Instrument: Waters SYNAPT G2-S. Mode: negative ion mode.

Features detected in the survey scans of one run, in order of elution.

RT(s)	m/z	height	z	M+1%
147	449.015	4.2e4	-	-
147	368.895	4.1e4	-	-
147	150.056	3.9e4	-	-
147	541.084	3.7e4	-	-
147	310.095	3.5e4	-	-
147	773.238	3.5e4	-	-
147	580.708	2.9e4	-	-
150	528.158	4.0e5	1	23
150	352.102	3.5e5	-	-
150	313.090	3.1e5	1	17
150	216.087	2.1e5	-	-
150	652.119	1.6e5	1	33
150	430.192	1.1e5	-	-
150	198.076	9.2e4	-	-
150	491.047	9.0e4	-	-
150	313.994	8.8e4	-	-
150	414.835	8.7e4	-	-
150	226.070	8.5e4	-	-
150	469.064	6.1e4	-	-
150	215.998	5.6e4	-	-
150	394.087	5.2e4	-	-
150	620.951	5.2e4	-	-
150	176.916	4.1e4	-	-
150	427.927	3.7e4	-	-
150	345.931	3.6e4	-	-
150	592.730	3.3e4	-	-
152	137.024	2.8e5	1	9
152	246.097	2.1e5	-	-
152	435.139	1.9e5	1	25
152	344.820	6.5e4	-	-
152	362.107	4.8e4	-	-
152	264.055	4.7e4	-	-
152	434.822	4.7e4	-	-
152	332.970	4.3e4	-	-
152	328.011	4.1e4	-	-
152	293.033	3.9e4	-	-
152	336.035	3.9e4	-	-
152	341.813	3.5e4	-	-
152	287.975	3.4e4	-	-
152	522.980	3.4e4	-	-
